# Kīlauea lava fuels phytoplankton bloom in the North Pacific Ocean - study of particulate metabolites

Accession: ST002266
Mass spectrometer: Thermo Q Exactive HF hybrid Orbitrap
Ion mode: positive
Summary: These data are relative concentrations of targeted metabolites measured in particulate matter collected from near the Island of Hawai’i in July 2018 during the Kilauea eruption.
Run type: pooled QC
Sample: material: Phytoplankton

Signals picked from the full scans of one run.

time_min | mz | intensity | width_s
10.11 | 111.024 | 4.0e4 | 4
10.12 | 269.211 | 2.5e5 | 3
10.12 | 225.030 | 2.3e5 | 503
10.12 | 181.048 | 1.8e5 | 349
10.12 | 188.563 | 1.7e5 | 5
10.12 | 155.107 | 9.7e4 | 3
10.12 | 102.092 | 9.3e4 | 20
10.12 | 122.556 | 5.0e4 | 11
10.12 | 144.995 | 4.4e4 | 10
10.12 | 110.028 | 4.3e4 | 22
10.12 | 139.029 | 3.5e4 | 6
10.13 | 156.991 | 2.9e5 | 2
10.13 | 183.034 | 3.6e4 | 27
10.14 | 95.049 | 1.2e5 | 2
10.14 | 222.576 | 6.6e4 | 23
10.14 | 179.126 | 3.3e4 | 44
10.14 | 156.991 | 2.7e5 | 1
10.14 | 111.538 | 5.5e4 | 6
10.14 | 99.014 | 4.9e4 | 4
10.14 | 152.039 | 4.2e4 | 117
10.15 | 123.547 | 4.6e4 | 48
10.15 | 111.023 | 4.5e4 | 2
10.15 | 90.009 | 4.1e4 | 4
10.15 | 295.227 | 3.5e4 | 11
10.16 | 112.520 | 4.9e4 | 2
10.17 | 102.028 | 7.9e4 | 5
10.17 | 122.538 | 4.9e4 | 4
10.17 | 200.991 | 4.6e4 | 15
10.17 | 144.971 | 4.2e4 | 3
10.17 | 110.013 | 3.8e4 | 6
10.17 | 118.123 | 3.3e4 | 45
10.17 | 111.021 | 8.4e5 | 1
10.18 | 94.546 | 2.6e5 | 45
10.19 | 342.192 | 4.7e4 | 4
10.19 | 258.279 | 1.2e5 | 3
10.20 | 188.563 | 1.5e5 | 3
10.20 | 216.983 | 3.4e4 | 9
10.21 | 327.877 | 5.1e4 | 31
10.21 | 325.237 | 6.8e4 | 3
10.21 | 307.227 | 4.5e4 | 3
10.22 | 114.017 | 3.9e4 | 36
10.22 | 99.014 | 3.5e4 | 3
10.22 | 131.035 | 4.7e4 | 6
10.23 | 169.009 | 6.6e4 | 15
10.23 | 198.017 | 7.1e4 | 69
10.23 | 113.518 | 3.6e4 | 23
10.24 | 188.563 | 1.5e5 | 6
10.24 | 144.993 | 4.0e4 | 2
10.25 | 156.991 | 3.3e5 | 6
10.25 | 221.117 | 2.3e5 | 3
10.25 | 165.055 | 6.2e4 | 3
10.25 | 244.957 | 5.9e4 | 12
10.25 | 219.607 | 5.4e4 | 2
10.25 | 246.954 | 4.6e4 | 13
10.25 | 203.107 | 4.1e4 | 3
10.25 | 147.044 | 1.3e5 | 3
10.25 | 259.169 | 7.6e4 | 3
10.25 | 112.520 | 3.8e4 | 6
10.25 | 240.120 | 3.3e4 | 2
10.27 | 156.991 | 3.0e5 | 3
10.27 | 131.035 | 4.6e4 | 5
10.27 | 98.014 | 3.5e4 | 11
10.28 | 126.542 | 5.3e4 | 18
10.28 | 193.063 | 4.2e4 | 122
10.28 | 90.009 | 3.3e4 | 3
10.28 | 169.009 | 6.1e4 | 2
10.29 | 399.251 | 1.0e5 | 3
10.29 | 170.469 | 5.8e4 | 3
10.29 | 90.008 | 3.3e4 | 3
10.30 | 222.578 | 6.0e4 | 5
10.30 | 200.991 | 4.1e4 | 12
10.31 | 111.538 | 5.0e4 | 9
10.31 | 122.557 | 4.5e4 | 13
10.32 | 327.251 | 4.3e4 | 3
10.32 | 90.009 | 3.9e4 | 4
10.32 | 305.269 | 6.4e4 | 3
10.33 | 102.028 | 8.3e4 | 4
10.33 | 141.984 | 7.4e4 | 2
10.33 | 322.295 | 7.0e4 | 4
10.33 | 122.538 | 4.6e4 | 4
10.33 | 261.242 | 4.3e4 | 3
10.33 | 102.042 | 7.1e4 | 22
10.33 | 112.037 | 3.7e4 | 9
10.33 | 144.996 | 3.6e4 | 17
10.34 | 103.033 | 1.5e5 | 2
10.34 | 163.075 | 1.1e5 | 4
10.34 | 228.933 | 5.6e4 | 5
10.34 | 99.014 | 4.0e4 | 4
10.34 | 112.519 | 3.9e4 | 4
10.34 | 133.033 | 3.4e4 | 17
10.34 | 343.154 | 3.4e4 | 3
10.35 | 156.991 | 3.2e5 | 4
10.35 | 303.884 | 9.7e4 | 4
10.35 | 141.984 | 8.2e4 | 13
10.35 | 169.009 | 5.5e4 | 4
10.35 | 181.041 | 3.8e4 | 156
10.35 | 226.991 | 3.5e4 | 3
10.35 | 717.061 | 3.3e4 | 24
10.36 | 188.563 | 2.3e5 | 2
10.36 | 170.469 | 5.7e4 | 3
10.36 | 494.812 | 5.6e4 | 3
10.36 | 535.839 | 4.5e4 | 4
10.36 | 129.536 | 3.7e4 | 9
10.37 | 208.575 | 5.6e5 | 25
10.37 | 180.073 | 1.4e5 | 23
10.37 | 199.054 | 4.6e4 | 12
10.37 | 198.185 | 4.0e4 | 16
10.37 | 187.126 | 3.4e4 | 20
10.37 | 95.050 | 1.6e5 | 3
10.37 | 216.094 | 6.4e4 | 22
10.37 | 242.284 | 4.0e4 | 7
10.37 | 214.115 | 3.4e4 | 8
10.37 | 202.509 | 3.4e4 | 5
10.37 | 185.115 | 3.3e4 | 20
10.38 | 102.042 | 8.8e4 | 7
10.38 | 122.558 | 4.7e4 | 11
10.38 | 142.004 | 4.0e4 | 16
10.38 | 224.992 | 3.9e4 | 113
10.38 | 110.030 | 3.3e4 | 24
10.38 | 102.026 | 5.9e4 | 16
10.38 | 214.064 | 3.5e4 | 10
10.39 | 156.991 | 3.2e5 | 4
10.39 | 196.550 | 6.8e4 | 4
10.39 | 182.027 | 3.4e4 | 28
10.39 | 95.050 | 1.6e5 | 6
10.39 | 293.175 | 9.4e4 | 3
10.39 | 274.090 | 4.9e4 | 4
10.39 | 150.128 | 3.4e4 | 27
10.40 | 186.185 | 5.3e4 | 9
10.40 | 188.563 | 2.2e5 | 5
10.40 | 160.030 | 3.8e4 | 24
10.41 | 94.546 | 2.4e5 | 7
10.41 | 167.548 | 8.0e4 | 11
10.41 | 131.035 | 5.9e4 | 4
10.41 | 99.014 | 3.8e4 | 5
10.41 | 271.227 | 1.1e5 | 5
10.41 | 102.092 | 8.5e4 | 13
10.41 | 184.037 | 7.9e4 | 242
10.42 | 317.940 | 6.7e4 | 276
10.42 | 115.557 | 3.9e4 | 17
10.43 | 111.021 | 7.3e5 | 1
10.43 | 102.027 | 6.8e4 | 3
10.43 | 104.532 | 7.2e4 | 36
10.43 | 190.058 | 3.6e4 | 25
10.44 | 212.032 | 9.5e4 | 292
10.44 | 111.021 | 8.0e5 | 1
10.44 | 90.009 | 4.5e4 | 5
10.45 | 200.991 | 4.4e4 | 6
10.45 | 209.043 | 2.7e5 | 487
10.46 | 156.991 | 2.7e5 | 2
10.46 | 222.577 | 6.8e4 | 8
10.46 | 112.520 | 3.8e4 | 5
10.46 | 219.174 | 3.6e4 | 7
10.46 | 102.041 | 8.2e4 | 11
10.46 | 169.009 | 5.8e4 | 8
10.46 | 110.012 | 4.2e4 | 8
10.46 | 110.028 | 3.8e4 | 12
10.47 | 249.185 | 1.9e5 | 3
10.47 | 228.105 | 4.0e4 | 14
10.48 | 126.006 | 9.2e4 | 59
10.48 | 99.014 | 4.1e4 | 3
10.48 | 90.009 | 4.1e4 | 6
10.48 | 228.232 | 3.6e4 | 15
10.49 | 129.536 | 3.8e4 | 8
10.49 | 372.063 | 3.5e4 | 23
10.49 | 336.869 | 3.5e4 | 61
10.49 | 419.808 | 3.3e4 | 20
10.49 | 242.284 | 2.9e5 | 3
10.49 | 131.035 | 4.2e4 | 2
10.50 | 399.123 | 4.4e4 | 5
10.50 | 235.169 | 4.5e5 | 3
10.50 | 321.243 | 6.9e4 | 3
10.51 | 95.050 | 1.4e5 | 20
10.51 | 102.043 | 3.5e4 | 6
10.51 | 169.009 | 6.4e4 | 7
10.51 | 125.045 | 5.8e4 | 36
10.51 | 292.959 | 5.0e4 | 143
10.51 | 256.300 | 3.9e4 | 5
10.52 | 102.027 | 8.2e4 | 5
10.52 | 102.092 | 7.8e4 | 5
10.52 | 222.577 | 6.6e4 | 5
10.52 | 99.014 | 4.1e4 | 4
10.52 | 111.021 | 8.2e5 | 2
10.53 | 188.563 | 1.8e5 | 3
10.53 | 122.557 | 4.5e4 | 8
10.54 | 110.013 | 3.5e4 | 5
10.54 | 112.037 | 3.3e4 | 8
10.55 | 304.690 | 4.7e4 | 12
10.55 | 147.031 | 3.7e5 | 461
10.56 | 200.991 | 4.3e4 | 13
10.56 | 344.810 | 3.9e4 | 20
10.57 | 327.078 | 4.7e5 | 3
10.57 | 131.035 | 5.2e4 | 5
10.57 | 372.136 | 3.3e4 | 3
10.57 | 326.197 | 4.7e4 | 2
10.57 | 90.009 | 3.9e4 | 5
10.58 | 222.578 | 5.9e4 | 3
10.58 | 344.105 | 3.4e4 | 3
10.58 | 223.988 | 5.0e5 | 680
10.58 | 156.991 | 4.0e5 | 3
